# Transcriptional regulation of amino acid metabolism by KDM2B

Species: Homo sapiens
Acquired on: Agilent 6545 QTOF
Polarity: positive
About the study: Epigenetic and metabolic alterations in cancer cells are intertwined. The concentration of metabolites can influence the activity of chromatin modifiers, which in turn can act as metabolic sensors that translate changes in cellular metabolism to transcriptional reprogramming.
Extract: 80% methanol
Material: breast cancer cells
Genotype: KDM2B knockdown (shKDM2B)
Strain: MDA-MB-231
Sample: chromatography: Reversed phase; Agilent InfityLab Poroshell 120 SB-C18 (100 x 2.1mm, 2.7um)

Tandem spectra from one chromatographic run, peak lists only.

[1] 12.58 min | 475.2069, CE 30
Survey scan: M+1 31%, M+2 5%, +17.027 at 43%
peak | mass | RA
1 | 57.0345 | 4
2 | 59.0502 | 33
3 | 89.0604 | 3
4 | 108.0443 | 4
5 | 117.0918 | 6
6 | 134.0969 | 3
7 | 136.0397 | 9
8 | 148.0392 | 17
9 | 150.0916 | 4
10 | 160.0755 | 2
11 | 166.0504 | 2
12 | 194.0816 | 92
13 | 195.0859 | 5
14 | 206.0816 | 100
15 | 207.0845 | 7

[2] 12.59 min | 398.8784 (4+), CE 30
peak | mass | RA
1 | 140.1431 | 100
2 | 141.1478 | 11
3 | 485.1229 | 4
4 | 545.4905 | 8
5 | 545.9880 | 4
6 | 601.5530 | 18
7 | 602.0576 | 14
8 | 657.6100 | 10
9 | 658.1175 | 11
10 | 658.6187 | 4
11 | 671.1218 | 5
12 | 671.6168 | 4
13 | 950.8326 | 9
14 | 951.8392 | 6
15 | 1062.9552 | 14
16 | 1063.9749 | 11
17 | 1089.9840 | 5
18 | 1090.9745 | 3
19 | 1175.0760 | 12
20 | 1176.1064 | 6
21 | 1202.0831 | 5
22 | 1203.1116 | 4

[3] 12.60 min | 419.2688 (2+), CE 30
peak | mass | RA
1 | 59.0501 | 7
2 | 71.0862 | 22
3 | 72.0816 | 4
4 | 83.0502 | 100
5 | 84.0532 | 4
6 | 85.1016 | 13
7 | 89.0603 | 7
8 | 98.0974 | 7
9 | 113.0600 | 4
10 | 115.0763 | 5
11 | 116.0709 | 11
12 | 127.0757 | 8
13 | 149.0230 | 17
14 | 158.1171 | 73
15 | 159.1215 | 5
16 | 380.2407 | 2
17 | 398.2548 | 5
18 | 416.2641 | 9
19 | 573.3725 | 2

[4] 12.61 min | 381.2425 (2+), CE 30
peak | mass | RA
1 | 72.0816 | 5
2 | 83.0502 | 100
3 | 84.0533 | 4
4 | 89.0603 | 2
5 | 98.0974 | 7
6 | 113.0600 | 4
7 | 115.0762 | 5
8 | 116.1076 | 17
9 | 127.0757 | 8
10 | 158.1171 | 62
11 | 159.1217 | 4
12 | 398.2551 | 2
13 | 416.2646 | 2

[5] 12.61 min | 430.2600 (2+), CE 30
peak | mass | RA
1 | 70.3350 | 6
2 | 71.0862 | 4
3 | 72.0817 | 3
4 | 74.0970 | 2
5 | 81.0706 | 2
6 | 83.0502 | 100
7 | 84.0534 | 5
8 | 98.0966 | 5
9 | 101.0602 | 2
10 | 113.0601 | 3
11 | 115.0751 | 8
12 | 116.0709 | 6
13 | 127.0757 | 3
14 | 158.1172 | 9
15 | 453.2596 | 4
16 | 466.2735 | 4
17 | 581.3267 | 3
18 | 597.3663 | 26
19 | 598.3776 | 8
20 | 701.4171 | 44
21 | 702.4239 | 24
22 | 703.4077 | 4

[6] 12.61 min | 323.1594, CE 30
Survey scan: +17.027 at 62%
peak | mass | RA
1 | 123.0815 | 3
2 | 175.1115 | 4
3 | 179.0696 | 2
4 | 235.1345 | 100
5 | 236.1363 | 7

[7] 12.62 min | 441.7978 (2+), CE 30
peak | mass | RA
1 | 72.0817 | 8
2 | 83.0495 | 44
3 | 88.0762 | 3
4 | 97.7354 | 8
5 | 98.0966 | 11
6 | 113.0601 | 5
7 | 113.2165 | 3
8 | 116.1077 | 23
9 | 127.0757 | 5
10 | 137.0963 | 4
11 | 153.0920 | 3
12 | 158.1170 | 100
13 | 159.1213 | 10
14 | 173.7524 | 3
15 | 182.6826 | 3
16 | 234.8650 | 4
17 | 241.4632 | 3
18 | 380.2464 | 4
19 | 640.3477 | 3
20 | 650.0308 | 3

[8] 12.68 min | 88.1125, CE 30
peak | mass | RA
1 | 56.0506 | 5
2 | 60.0817 | 5
3 | 69.0706 | 5
4 | 70.0661 | 100
5 | 71.0691 | 3
6 | 72.0451 | 3
7 | 72.9987 | 13

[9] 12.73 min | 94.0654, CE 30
peak | mass | RA
1 | 53.0394 | 3
2 | 61.0292 | 4
3 | 67.0551 | 7
4 | 91.0551 | 2
5 | 94.0656 | 100

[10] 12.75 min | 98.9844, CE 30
peak | mass | RA
1 | 50.9422 | 1
2 | 55.0551 | 1
3 | 69.0342 | 1
4 | 71.0498 | 1
5 | 72.0451 | 1
6 | 83.0861 | 1
7 | 98.9844 | 100

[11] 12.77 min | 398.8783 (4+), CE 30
peak | mass | RA
1 | 140.1430 | 100
2 | 141.1478 | 10
3 | 545.4922 | 7
4 | 545.9880 | 7
5 | 601.5515 | 16
6 | 602.0550 | 11
7 | 602.5628 | 5
8 | 614.5654 | 3
9 | 657.6265 | 7
10 | 658.1219 | 6
11 | 658.6187 | 4
12 | 671.1218 | 4
13 | 950.8323 | 11
14 | 951.8431 | 7
15 | 1062.9520 | 14
16 | 1063.9761 | 11
17 | 1089.9840 | 3
18 | 1090.9745 | 3
19 | 1175.0613 | 7
20 | 1176.1064 | 6
21 | 1202.1227 | 4
22 | 1203.1116 | 3

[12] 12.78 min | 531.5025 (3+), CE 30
peak | mass | RA
1 | 123.0802 | 5
2 | 140.1430 | 100
3 | 141.1453 | 10
4 | 478.2647 | 6
5 | 615.0570 | 8
6 | 671.1218 | 10
7 | 671.6168 | 9
8 | 672.1123 | 4
9 | 727.1909 | 8
10 | 727.6934 | 5
11 | 950.8373 | 7
12 | 951.8392 | 4
13 | 1062.9540 | 6
14 | 1089.9841 | 9
15 | 1090.9746 | 6
16 | 1202.0868 | 15
17 | 1203.1053 | 15
18 | 1204.1017 | 4
19 | 1228.1133 | 4
20 | 1314.2373 | 15
21 | 1315.2321 | 7
22 | 1316.2279 | 6

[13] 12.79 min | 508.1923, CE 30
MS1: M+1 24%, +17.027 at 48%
peak | mass | RA
1 | 57.0345 | 8
2 | 58.0659 | 5
3 | 59.0502 | 43
4 | 87.0450 | 5
5 | 88.0762 | 2
6 | 97.0653 | 3
7 | 99.0816 | 3
8 | 115.0763 | 2
9 | 117.0917 | 6
10 | 123.0815 | 2
11 | 131.0340 | 2
12 | 136.0397 | 7
13 | 137.0354 | 4
14 | 140.1439 | 4
15 | 150.0916 | 3
16 | 163.0140 | 9
17 | 181.0241 | 6
18 | 194.0817 | 88
19 | 195.0858 | 5
20 | 237.9191 | 2
21 | 239.0647 | 100
22 | 240.0707 | 6

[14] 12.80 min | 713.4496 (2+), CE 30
peak | mass | RA
1 | 113.0601 | 6
2 | 116.1075 | 23
3 | 127.3765 | 2
4 | 137.0719 | 2
5 | 137.1938 | 2
6 | 158.1169 | 100
7 | 159.1213 | 8
8 | 183.4649 | 2
9 | 237.3805 | 2
10 | 339.1711 | 2
11 | 380.2463 | 3
12 | 398.2532 | 8
13 | 399.2576 | 3
14 | 446.2757 | 4
15 | 905.5280 | 3
16 | 1231.0166 | 3
17 | 1350.6768 | 3

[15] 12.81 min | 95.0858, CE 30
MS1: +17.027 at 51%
peak | mass | RA
1 | 55.0551 | 24
2 | 67.0550 | 73
3 | 72.0370 | 17
4 | 95.0862 | 100

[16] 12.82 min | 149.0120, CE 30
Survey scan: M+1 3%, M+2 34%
peak | mass | RA
1 | 68.0248 | 17
2 | 82.0571 | 16
3 | 84.9604 | 100
4 | 121.0277 | 18

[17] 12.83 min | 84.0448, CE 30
peak | mass | RA
1 | 53.0031 | 1
2 | 55.0551 | 14
3 | 56.0502 | 19
4 | 56.9659 | 1
5 | 71.9530 | 1
6 | 84.0453 | 100

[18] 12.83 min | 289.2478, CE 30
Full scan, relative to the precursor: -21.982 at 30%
peak | mass | RA
1 | 81.0706 | 2
2 | 84.9611 | 2
3 | 95.0862 | 2
4 | 107.0501 | 3
5 | 111.0443 | 3
6 | 113.0601 | 2
7 | 119.0863 | 19
8 | 120.0898 | 3
9 | 121.1022 | 2
10 | 135.0802 | 4
11 | 153.1279 | 2
12 | 163.1483 | 3
13 | 167.1067 | 2
14 | 169.0869 | 5
15 | 171.1386 | 2
16 | 180.1747 | 3
17 | 198.1873 | 4
18 | 208.1711 | 3
19 | 226.1793 | 100
20 | 227.1830 | 8
21 | 241.1432 | 3
22 | 245.1745 | 2

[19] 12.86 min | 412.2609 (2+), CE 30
peak | mass | RA
1 | 58.0659 | 3
2 | 74.0607 | 3
3 | 83.0502 | 100
4 | 84.0811 | 6
5 | 87.0450 | 3
6 | 99.0807 | 2
7 | 102.0551 | 8
8 | 115.0761 | 6
9 | 125.0962 | 3
10 | 127.0757 | 3
11 | 142.1219 | 6
12 | 144.1014 | 39
13 | 145.1064 | 2
14 | 380.2393 | 2
15 | 398.2552 | 3
16 | 446.2757 | 2

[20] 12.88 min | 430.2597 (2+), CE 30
peak | mass | RA
1 | 83.0502 | 100
2 | 84.0533 | 5
3 | 99.0807 | 3
4 | 115.0761 | 7
5 | 116.0708 | 4
6 | 127.0753 | 3
7 | 158.1168 | 7
8 | 466.2838 | 2
9 | 597.3774 | 19
10 | 598.3784 | 6
11 | 701.4133 | 58
12 | 702.4191 | 26
13 | 703.4272 | 6

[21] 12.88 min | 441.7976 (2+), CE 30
peak | mass | RA
1 | 72.0815 | 4
2 | 81.0706 | 2
3 | 83.0495 | 100
4 | 84.0533 | 3
5 | 89.0604 | 3
6 | 98.0965 | 8
7 | 99.0807 | 4
8 | 113.0602 | 5
9 | 115.0762 | 9
10 | 116.1077 | 16
11 | 127.0758 | 7
12 | 142.1225 | 3
13 | 158.1172 | 85
14 | 159.1216 | 7
15 | 202.1243 | 2

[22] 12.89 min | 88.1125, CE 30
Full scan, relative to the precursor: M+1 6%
peak | mass | RA
1 | 56.0506 | 5
2 | 60.0817 | 6
3 | 69.0706 | 5
4 | 70.0662 | 100
5 | 71.0692 | 3
6 | 72.0451 | 4
7 | 72.9987 | 16

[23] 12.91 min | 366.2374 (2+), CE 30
peak | mass | RA
1 | 72.0816 | 4
2 | 83.0501 | 100
3 | 84.0532 | 5
4 | 98.0973 | 7
5 | 113.0600 | 4
6 | 115.0762 | 6
7 | 116.1075 | 12
8 | 127.0757 | 5
9 | 142.1220 | 7
10 | 158.1170 | 70
11 | 159.1213 | 5
12 | 416.2624 | 2

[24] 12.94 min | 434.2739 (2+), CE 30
peak | mass | RA
1 | 71.0862 | 51
2 | 72.0817 | 6
3 | 83.0502 | 100
4 | 84.0534 | 5
5 | 85.1017 | 38
6 | 89.0604 | 16
7 | 98.0966 | 9
8 | 99.0452 | 4
9 | 113.0601 | 6
10 | 115.0752 | 7
11 | 116.1076 | 19
12 | 125.0965 | 3
13 | 127.0757 | 5
14 | 142.1222 | 3
15 | 149.0230 | 35
16 | 150.0271 | 4
17 | 158.1169 | 89
18 | 159.1213 | 6
19 | 196.8262 | 3
20 | 367.5827 | 3
21 | 423.7561 | 3
22 | 446.2757 | 6

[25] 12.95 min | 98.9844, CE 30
peak | mass | RA
1 | 70.0662 | 1
2 | 71.0498 | 1
3 | 72.9289 | 1
4 | 83.0861 | 1
5 | 98.9844 | 100

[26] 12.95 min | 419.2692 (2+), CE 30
peak | mass | RA
1 | 59.0502 | 3
2 | 72.0816 | 4
3 | 81.0706 | 2
4 | 83.0502 | 100
5 | 84.0533 | 4
6 | 89.0604 | 2
7 | 98.0974 | 7
8 | 99.0807 | 3
9 | 113.0601 | 5
10 | 115.0763 | 6
11 | 116.1076 | 15
12 | 127.0757 | 5
13 | 142.1220 | 2
14 | 158.1171 | 72
15 | 159.1214 | 6

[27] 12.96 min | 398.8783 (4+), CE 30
peak | mass | RA
1 | 140.1429 | 100
2 | 141.1476 | 10
3 | 485.4575 | 5
4 | 545.4922 | 7
5 | 545.9880 | 5
6 | 601.5514 | 15
7 | 602.0555 | 13
8 | 602.5488 | 5
9 | 657.6229 | 11
10 | 658.1219 | 7
11 | 658.6187 | 5
12 | 671.1218 | 4
13 | 811.7094 | 5
14 | 950.8284 | 10
15 | 951.8392 | 6
16 | 1062.9542 | 14
17 | 1063.9750 | 9
18 | 1064.9618 | 5
19 | 1089.9840 | 4
20 | 1175.0938 | 9
21 | 1176.1146 | 8
22 | 1202.0831 | 4

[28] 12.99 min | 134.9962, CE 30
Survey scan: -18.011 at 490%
peak | mass | RA
1 | 55.8941 | 9
2 | 70.1001 | 50
3 | 84.9604 | 100
4 | 88.9911 | 8
5 | 91.0551 | 10
6 | 95.0501 | 10
7 | 106.0735 | 14
8 | 107.0501 | 43

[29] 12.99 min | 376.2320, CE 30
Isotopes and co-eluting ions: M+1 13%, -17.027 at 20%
peak | mass | RA
1 | 58.0659 | 100
2 | 88.0770 | 42
3 | 95.0862 | 51
4 | 97.0653 | 84
5 | 99.0442 | 40
6 | 101.0602 | 46
7 | 111.0443 | 46
8 | 113.0601 | 61
9 | 115.0763 | 43
10 | 123.1165 | 37
11 | 167.1436 | 56
12 | 169.0869 | 74
13 | 195.1375 | 60
14 | 267.1921 | 34
15 | 326.9014 | 35
16 | 347.8844 | 31

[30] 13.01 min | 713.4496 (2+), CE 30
peak | mass | RA
1 | 100.0759 | 2
2 | 113.0600 | 7
3 | 115.0751 | 3
4 | 116.1076 | 21
5 | 127.0757 | 3
6 | 142.1222 | 3
7 | 158.1171 | 100
8 | 159.1216 | 7
9 | 398.2531 | 3
10 | 446.2796 | 4

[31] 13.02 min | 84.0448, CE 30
peak | mass | RA
1 | 53.0031 | 1
2 | 55.0552 | 13
3 | 56.0506 | 21
4 | 56.9659 | 1
5 | 84.0453 | 100

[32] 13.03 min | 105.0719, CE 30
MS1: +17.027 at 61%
peak | mass | RA
1 | 53.0394 | 7
2 | 58.0659 | 9
3 | 58.9865 | 7
4 | 60.0818 | 43
5 | 72.0503 | 7
6 | 73.0462 | 56
7 | 86.0129 | 6
8 | 90.0604 | 8
9 | 91.0568 | 100
10 | 105.0705 | 28

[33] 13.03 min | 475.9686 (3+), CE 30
peak | mass | RA
1 | 99.0807 | 3
2 | 113.0600 | 8
3 | 115.0763 | 4
4 | 116.0709 | 21
5 | 123.0815 | 4
6 | 124.1124 | 3
7 | 125.0965 | 3
8 | 127.0757 | 2
9 | 133.0863 | 8
10 | 140.1439 | 2
11 | 142.1238 | 2
12 | 158.1170 | 100
13 | 159.1212 | 9
14 | 176.1290 | 3
15 | 177.1131 | 2
16 | 193.1211 | 2
17 | 194.0809 | 7
18 | 206.0817 | 6

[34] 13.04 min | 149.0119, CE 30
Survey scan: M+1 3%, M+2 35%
peak | mass | RA
1 | 64.9157 | 19
2 | 84.9603 | 100
3 | 102.8973 | 22

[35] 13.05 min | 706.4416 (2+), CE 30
peak | mass | RA
1 | 98.0965 | 10
2 | 100.0768 | 3
3 | 113.0602 | 6
4 | 115.0763 | 2
5 | 116.1076 | 26
6 | 140.1439 | 2
7 | 142.1222 | 2
8 | 158.1171 | 100
9 | 159.1219 | 7
10 | 398.2531 | 2
11 | 446.2769 | 8
12 | 447.2788 | 2
13 | 591.3856 | 3
14 | 603.3773 | 2

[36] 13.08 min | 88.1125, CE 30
peak | mass | RA
1 | 56.0502 | 6
2 | 60.0818 | 6
3 | 69.0706 | 3
4 | 70.0662 | 100
5 | 71.0691 | 2
6 | 72.0451 | 2
7 | 72.9987 | 15

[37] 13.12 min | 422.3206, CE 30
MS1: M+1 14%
peak | mass | RA
1 | 376.2622 | 100
2 | 377.2612 | 46
3 | 378.2638 | 4

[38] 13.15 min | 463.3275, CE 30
peak | mass | RA
1 | 70.0663 | 3
2 | 87.0920 | 3
3 | 88.1130 | 100
4 | 89.1162 | 2
5 | 376.2623 | 91
6 | 377.2614 | 12

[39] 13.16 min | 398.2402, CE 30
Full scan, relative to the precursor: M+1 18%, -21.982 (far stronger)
peak | mass | RA
1 | 58.0659 | 5
2 | 140.1438 | 3
3 | 380.2740 | 2
4 | 398.2455 | 100

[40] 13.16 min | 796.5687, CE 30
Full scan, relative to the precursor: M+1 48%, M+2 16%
peak | mass | RA
1 | 376.2622 | 100
2 | 377.2613 | 14
3 | 421.3177 | 5

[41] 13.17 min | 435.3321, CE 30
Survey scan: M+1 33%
peak | mass | RA
1 | 60.0817 | 100
2 | 71.0862 | 2
3 | 376.2618 | 20
4 | 377.2628 | 3

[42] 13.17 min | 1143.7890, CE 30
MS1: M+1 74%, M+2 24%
peak | mass | RA
1 | 376.2622 | 100
2 | 377.2611 | 12

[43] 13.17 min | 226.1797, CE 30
peak | mass | RA
1 | 57.0708 | 9
2 | 67.0552 | 10
3 | 69.0709 | 11
4 | 81.0708 | 29
5 | 83.0863 | 32
6 | 95.0864 | 26
7 | 97.1019 | 18
8 | 100.1129 | 9
9 | 107.0860 | 20
10 | 111.0809 | 11
11 | 114.0910 | 9
12 | 121.1012 | 21
13 | 124.1124 | 10
14 | 125.0965 | 8
15 | 135.1174 | 8
16 | 163.1488 | 54
17 | 173.1331 | 10
18 | 180.1750 | 89
19 | 181.1581 | 23
20 | 198.1852 | 17
21 | 208.1682 | 9
22 | 226.1795 | 100

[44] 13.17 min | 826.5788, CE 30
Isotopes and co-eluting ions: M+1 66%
peak | mass | RA
1 | 74.0970 | 5
2 | 376.2622 | 100
3 | 377.2615 | 13

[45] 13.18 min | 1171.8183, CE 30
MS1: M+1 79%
peak | mass | RA
1 | 129.1023 | 2
2 | 376.2626 | 100
3 | 377.2603 | 14
4 | 421.3197 | 14
5 | 545.7703 | 2
6 | 752.2795 | 2
7 | 1131.2942 | 2

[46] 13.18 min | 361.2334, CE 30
peak | mass | RA
1 | 72.9325 | 52
2 | 81.0706 | 77
3 | 104.9082 | 47
4 | 109.1013 | 59
5 | 133.1010 | 48
6 | 136.0623 | 100
7 | 304.1926 | 79

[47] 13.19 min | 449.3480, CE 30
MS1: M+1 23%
peak | mass | RA
1 | 74.0976 | 100
2 | 75.1003 | 2
3 | 376.2611 | 6

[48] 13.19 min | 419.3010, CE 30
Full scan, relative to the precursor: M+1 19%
peak | mass | RA
1 | 57.0707 | 4
2 | 71.0862 | 8
3 | 85.1017 | 4
4 | 149.0229 | 6
5 | 376.2621 | 100
6 | 377.2609 | 13

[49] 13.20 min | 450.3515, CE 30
peak | mass | RA
1 | 74.0976 | 67
2 | 75.1003 | 6
3 | 227.1277 | 4
4 | 376.2621 | 100

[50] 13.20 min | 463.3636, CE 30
peak | mass | RA
1 | 70.0661 | 3
2 | 87.0920 | 3
3 | 88.0761 | 100
4 | 89.1161 | 3
5 | 376.2621 | 90
6 | 377.2609 | 12

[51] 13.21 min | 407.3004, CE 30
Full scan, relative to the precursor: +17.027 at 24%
peak | mass | RA
1 | 376.2621 | 100

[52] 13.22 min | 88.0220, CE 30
peak | mass | RA
1 | 56.0502 | 5
2 | 60.0819 | 5
3 | 69.0707 | 7
4 | 70.0661 | 100
5 | 72.9987 | 13

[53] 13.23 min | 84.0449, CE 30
peak | mass | RA
1 | 55.0552 | 13
2 | 56.0502 | 19
3 | 56.9655 | 1
4 | 71.9530 | 1
5 | 84.0453 | 100

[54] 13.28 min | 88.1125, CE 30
peak | mass | RA
1 | 56.0506 | 4
2 | 60.0817 | 5
3 | 68.0503 | 3
4 | 69.0706 | 3
5 | 70.0661 | 100
6 | 71.0691 | 2
7 | 72.0451 | 3
8 | 72.9987 | 14

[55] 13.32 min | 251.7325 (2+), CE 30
peak | mass | RA
1 | 57.0708 | 23
2 | 58.0663 | 7
3 | 70.2077 | 14
4 | 81.0706 | 11
5 | 95.0861 | 16
6 | 98.9843 | 100
7 | 109.1013 | 11
8 | 121.1010 | 8
9 | 123.1178 | 12
10 | 141.0007 | 7
11 | 147.1176 | 7
12 | 161.1334 | 9
13 | 191.1428 | 18
14 | 195.6709 | 86
15 | 196.1731 | 29
16 | 215.1801 | 12
17 | 219.0482 | 25
18 | 223.0759 | 7
19 | 233.1538 | 7
20 | 251.7323 | 17
21 | 373.3034 | 8
22 | 390.3356 | 20

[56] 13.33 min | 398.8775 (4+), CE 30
peak | mass | RA
1 | 140.1430 | 100
2 | 141.1477 | 8
3 | 227.1277 | 3
4 | 447.7457 | 4
5 | 448.0783 | 3
6 | 545.4922 | 7
7 | 545.9987 | 8
8 | 601.5532 | 19
9 | 602.0549 | 13
10 | 657.6108 | 9
11 | 658.1219 | 6
12 | 658.6187 | 4
13 | 671.6333 | 4
14 | 950.8373 | 7
15 | 951.8392 | 5
16 | 1062.9556 | 14
17 | 1063.9723 | 10
18 | 1064.9618 | 3
19 | 1089.9500 | 4
20 | 1175.0785 | 8
21 | 1176.1064 | 7
22 | 1203.1116 | 3

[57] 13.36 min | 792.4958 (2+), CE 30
peak | mass | RA
1 | 113.0590 | 4
2 | 116.1071 | 21
3 | 127.0744 | 3
4 | 129.1023 | 3
5 | 158.1175 | 100
6 | 159.1213 | 7
7 | 273.0358 | 2
8 | 279.0823 | 3
9 | 380.2463 | 5
10 | 398.2525 | 10
11 | 399.2576 | 2
12 | 416.2619 | 3
13 | 504.0960 | 2
14 | 555.3636 | 3

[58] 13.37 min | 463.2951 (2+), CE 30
peak | mass | RA
1 | 71.0862 | 6
2 | 83.0501 | 100
3 | 84.0534 | 5
4 | 85.1017 | 4
5 | 88.1130 | 5
6 | 89.0603 | 56
7 | 97.0653 | 4
8 | 113.0601 | 3
9 | 115.0763 | 7
10 | 116.1077 | 5
11 | 123.0802 | 4
12 | 127.0756 | 13
13 | 139.0023 | 3
14 | 142.1235 | 15
15 | 149.0231 | 5
16 | 158.1171 | 6
17 | 170.0734 | 5
18 | 246.1719 | 20
19 | 307.0965 | 5
20 | 376.2624 | 5
21 | 427.0767 | 3
22 | 445.0888 | 5

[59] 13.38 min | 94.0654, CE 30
peak | mass | RA
1 | 51.9898 | 2
2 | 53.0394 | 4
3 | 61.0292 | 4
4 | 67.0551 | 7
5 | 94.0656 | 100

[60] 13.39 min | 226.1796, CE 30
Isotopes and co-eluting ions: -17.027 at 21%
peak | mass | RA
1 | 57.0709 | 12
2 | 67.0552 | 12
3 | 69.0708 | 12
4 | 71.0862 | 9
5 | 81.0707 | 29
6 | 83.0863 | 30
7 | 93.0708 | 10
8 | 95.0864 | 27
9 | 97.1019 | 23
10 | 107.0860 | 22
11 | 109.1016 | 11
12 | 111.0812 | 12
13 | 121.1013 | 22
14 | 123.1165 | 9
15 | 124.1124 | 8
16 | 163.1485 | 53
17 | 173.1333 | 13
18 | 180.1751 | 91
19 | 181.1581 | 21
20 | 198.1848 | 17
21 | 208.1680 | 11
22 | 226.1795 | 100
